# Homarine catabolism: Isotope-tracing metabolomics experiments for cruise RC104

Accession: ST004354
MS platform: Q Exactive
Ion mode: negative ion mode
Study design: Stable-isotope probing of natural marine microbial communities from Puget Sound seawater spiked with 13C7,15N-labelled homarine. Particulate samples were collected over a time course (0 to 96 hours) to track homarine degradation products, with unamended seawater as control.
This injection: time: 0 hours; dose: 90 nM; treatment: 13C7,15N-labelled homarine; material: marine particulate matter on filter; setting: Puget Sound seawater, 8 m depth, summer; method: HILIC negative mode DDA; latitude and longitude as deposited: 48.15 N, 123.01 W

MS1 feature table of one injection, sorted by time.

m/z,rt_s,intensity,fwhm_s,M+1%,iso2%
61.9870,5,3.6e6,38,-,-
105.9881,5,1.9e5,20,-,-
85.9983,6,8.8e4,19,-,-
84.9498,8,5.0e5,65,-,-
167.9307,8,1.4e5,48,-,-
61.9959,10,1.5e5,60,-,-
61.0008,13,9.9e4,4,-,-
61.1150,17,9.6e4,7,-,-
214.0808,18,1.2e5,15,-,-
145.0508,27,1.6e5,14,-,-
61.0005,28,1.4e5,8,-,-
61.1150,35,8.8e4,7,-,-
83.0237,37,6.2e5,9,3,-
214.0807,40,1.3e5,21,-,-
61.0007,52,1.2e5,25,-,-
61.9870,57,1.5e6,5,-,-
162.9590,57,1.1e5,127,-,-
214.0801,58,1.3e5,10,-,-
61.9870,62,1.4e6,9,-,-
228.9313,62,1.1e5,76,-,-
188.9385,63,1.1e5,110,-,-
106.0397,65,1.3e6,12,5,1
107.0350,65,2.8e5,5,4,-
132.0555,65,1.6e5,7,7,-
145.0508,65,9.0e4,11,-,-
120.0554,65,8.9e4,12,-,-
61.9870,75,6.3e6,5,-,-
121.0507,75,1.5e5,5,-,-
122.9663,82,1.3e5,128,-,-
61.9953,87,1.6e6,5,-,-
61.9870,88,1.2e6,23,-,-
223.0193,90,1.9e5,12,-,-
214.0809,90,1.3e5,20,-,-
263.1649,93,9.4e4,16,-,-
62.9960,94,1.6e6,62,-,-
61.1150,94,9.3e4,5,-,-
171.1381,94,9.1e4,24,13,-
100.9843,95,2.1e5,128,-,-
61.0008,95,1.0e5,8,-,-
157.1223,96,2.5e5,18,11,-
165.0398,98,1.2e5,21,-,-
61.0004,102,1.3e5,11,-,-
319.1394,102,1.2e5,15,20,-
143.1066,103,2.9e5,18,10,-
351.2173,105,9.5e4,22,-,-
214.0809,109,1.4e5,35,-,-
61.9870,113,1.1e6,12,-,-
129.0908,113,1.7e5,16,-,-
207.0114,114,1.6e5,23,14,-
183.0112,117,1.2e5,19,-,-
61.0007,122,1.1e5,12,-,-
91.0288,125,1.7e5,7,-,-
61.9870,126,1.0e6,14,-,-
149.0596,128,2.5e5,14,8,-
115.0751,129,1.4e6,12,5,-
171.0111,130,2.1e5,17,8,5
514.3236,130,9.3e4,27,29,-
91.0207,137,1.7e6,16,-,-
61.0167,137,9.7e4,8,-,-
139.0058,139,1.5e5,16,-,-
183.1018,139,1.4e5,8,-,-
61.9870,140,9.8e5,12,-,-
135.0439,140,1.4e5,6,-,-
214.0808,140,1.2e5,13,-,-
225.1602,141,9.1e5,11,13,-
155.0703,141,1.6e5,8,-,-
217.1074,141,9.6e4,8,-,-
101.0594,144,9.2e5,6,5,-
199.0605,144,2.3e5,6,9,-
265.1289,144,1.9e5,4,-,-
233.1025,144,1.8e5,6,-,-
201.1237,144,1.3e5,6,-,-
207.1019,144,1.1e5,6,-,-
209.0447,144,9.5e4,6,-,-
96.9587,147,1.8e5,119,-,-
82.9528,149,3.7e5,20,-,-
61.0004,151,1.2e5,10,-,-
61.9870,152,8.1e5,12,-,-
214.0808,155,1.2e5,14,-,-
92.0240,155,1.2e5,10,-,-
82.0285,155,1.0e5,16,-,-
145.0508,155,1.0e5,9,-,-
106.0397,158,1.4e6,9,-,-
107.0350,158,3.4e5,9,-,-
132.0555,158,1.9e5,9,10,-
91.0288,158,1.7e5,9,-,-
61.1149,160,9.9e4,7,-,-
121.0282,161,1.2e5,37,-,-
61.9870,162,8.1e5,7,-,-
75.0074,168,2.9e5,80,-,-
82.0397,168,1.6e5,7,-,-
214.0807,168,1.4e5,11,-,-
61.0003,168,1.1e5,13,-,-
194.9050,168,9.2e4,66,-,-
188.9385,169,8.7e4,156,-,-
82.9528,170,3.6e5,40,-,-
61.9870,175,8.2e5,9,-,-
117.9274,175,1.1e5,59,-,-
116.9272,176,9.6e5,74,-,-
61.9870,178,8.6e5,19,-,-
